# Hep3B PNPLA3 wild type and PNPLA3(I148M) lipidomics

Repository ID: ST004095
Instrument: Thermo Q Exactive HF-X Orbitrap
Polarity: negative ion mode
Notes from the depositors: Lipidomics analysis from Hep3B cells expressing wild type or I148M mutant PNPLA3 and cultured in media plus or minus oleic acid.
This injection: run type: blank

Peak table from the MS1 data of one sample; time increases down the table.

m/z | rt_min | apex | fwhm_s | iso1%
250.1088 | 20.15 | 2.4e4 | 28 | -
823.6227 | 20.17 | 3.1e4 | 6 | -
571.4758 | 20.17 | 2.8e4 | 12 | -
816.5649 | 20.17 | 2.8e4 | 12 | -
484.4456 | 20.17 | 2.7e4 | 22 | -
300.9195 | 20.17 | 2.5e4 | 20 | -
711.6872 | 20.18 | 2.9e4 | 6 | -
1008.9008 | 20.18 | 2.8e4 | 12 | -
239.1287 | 20.18 | 2.5e4 | 10 | -
272.0195 | 20.18 | 2.3e4 | 11 | -
816.6069 | 20.20 | 3.5e4 | 20 | -
435.8939 | 20.20 | 3.1e4 | 27 | -
1018.8416 | 20.20 | 3.0e4 | 9 | -
242.9370 | 20.20 | 2.5e4 | 8 | -
469.9132 | 20.20 | 2.3e4 | 8 | -
630.4460 | 20.20 | 1.8e4 | 7 | -
439.8886 | 20.21 | 2.4e4 | 7 | -
497.4397 | 20.24 | 3.5e4 | 85 | -
407.1688 | 20.24 | 3.4e4 | 20 | -
507.4780 | 20.24 | 1.8e4 | 6 | -
646.8563 | 20.26 | 3.2e4 | 39 | -
685.5882 | 20.26 | 2.8e4 | 13 | -
691.5556 | 20.26 | 2.7e4 | 18 | -
739.7180 | 20.26 | 2.2e4 | 7 | -
294.9822 | 20.27 | 3.3e4 | 26 | -
527.4481 | 20.27 | 3.0e4 | 45 | -
530.3100 | 20.27 | 2.9e4 | 37 | -
216.9807 | 20.27 | 2.6e4 | 12 | -
1045.8615 | 20.27 | 2.6e4 | 12 | -
215.0920 | 20.27 | 2.0e4 | 6 | -
514.4546 | 20.29 | 3.1e4 | 6 | -
228.9632 | 20.29 | 2.1e4 | 16 | -
575.4333 | 20.29 | 1.9e4 | 6 | -
556.8808 | 20.32 | 3.4e4 | 26 | -
226.9110 | 20.32 | 3.1e4 | 21 | -
740.8471 | 20.32 | 2.3e4 | 9 | -
239.9029 | 20.32 | 2.3e4 | 12 | -
441.3946 | 20.32 | 1.8e4 | 8 | -
506.9818 | 20.33 | 3.4e4 | 35 | -
535.4352 | 20.33 | 2.4e4 | 8 | -
633.6197 | 20.34 | 3.0e4 | 27 | -
484.4448 | 20.34 | 2.3e4 | 12 | -
257.1760 | 20.34 | 2.3e4 | 7 | -
233.1544 | 20.36 | 2.6e4 | 24 | -
317.9514 | 20.37 | 2.5e4 | 9 | -
543.4444 | 20.37 | 2.5e4 | 12 | -
290.8656 | 20.39 | 2.7e4 | 5 | -
585.5356 | 20.39 | 2.3e4 | 10 | -
692.8558 | 20.40 | 3.1e4 | 7 | -
229.1079 | 20.40 | 1.9e4 | 12 | -
297.1621 | 20.42 | 2.9e4 | 17 | -
1045.8601 | 20.42 | 2.8e4 | 6 | -
825.6312 | 20.42 | 2.8e4 | 5 | -
271.2281 | 20.43 | 2.2e4 | 5 | -
330.0361 | 20.43 | 2.1e4 | 10 | -
328.9038 | 20.43 | 1.8e4 | 10 | -
367.9606 | 20.45 | 2.1e4 | 9 | -
782.6114 | 20.46 | 3.7e4 | 18 | -
681.6142 | 20.46 | 3.0e4 | 18 | -
285.9086 | 20.46 | 2.6e4 | 12 | -
248.9691 | 20.48 | 2.2e4 | 4 | -
542.4863 | 20.49 | 3.4e4 | 12 | -
498.9152 | 20.49 | 2.8e4 | 9 | -
225.8970 | 20.49 | 1.8e4 | 7 | -
326.1876 | 20.51 | 3.6e4 | 20 | -
705.5749 | 20.51 | 3.6e4 | 56 | -
615.5029 | 20.51 | 3.3e4 | 27 | -
239.1287 | 20.51 | 2.9e4 | 12 | -
274.0879 | 20.51 | 2.8e4 | 24 | -
595.5685 | 20.51 | 2.2e4 | 5 | -
683.6559 | 20.52 | 3.6e4 | 33 | -
711.6873 | 20.52 | 3.1e4 | 15 | -
210.9160 | 20.52 | 2.7e4 | 16 | -
747.7601 | 20.52 | 2.7e4 | 6 | -
226.9846 | 20.54 | 2.8e4 | 14 | -
658.4782 | 20.54 | 2.5e4 | 14 | -
328.9803 | 20.54 | 2.4e4 | 12 | -
795.6346 | 20.55 | 3.7e4 | 47 | -
724.6898 | 20.55 | 2.7e4 | 6 | -
372.9022 | 20.55 | 2.4e4 | 5 | -
520.8876 | 20.55 | 2.0e4 | 7 | -
825.6315 | 20.57 | 3.1e4 | 9 | -
229.0899 | 20.57 | 2.6e4 | 18 | -
456.4144 | 20.57 | 2.5e4 | 22 | -
299.2591 | 20.57 | 2.4e4 | 17 | -
722.5882 | 20.58 | 3.0e4 | 19 | -
718.5749 | 20.58 | 3.0e4 | 12 | -
472.9170 | 20.58 | 2.9e4 | 12 | -
250.1087 | 20.58 | 2.9e4 | 12 | -
486.4225 | 20.58 | 2.4e4 | 4 | -
469.4262 | 20.60 | 3.1e4 | 15 | -
692.8565 | 20.60 | 2.9e4 | 10 | -
1142.8456 | 20.60 | 2.8e4 | 21 | -
465.4313 | 20.61 | 3.0e4 | 43 | -
275.0764 | 20.61 | 2.6e4 | 48 | -
295.9515 | 20.61 | 2.5e4 | 33 | -
687.4859 | 20.61 | 2.5e4 | 7 | -
816.6071 | 20.63 | 3.1e4 | 22 | -
212.9988 | 20.63 | 2.8e4 | 40 | -
362.8755 | 20.63 | 2.8e4 | 39 | -
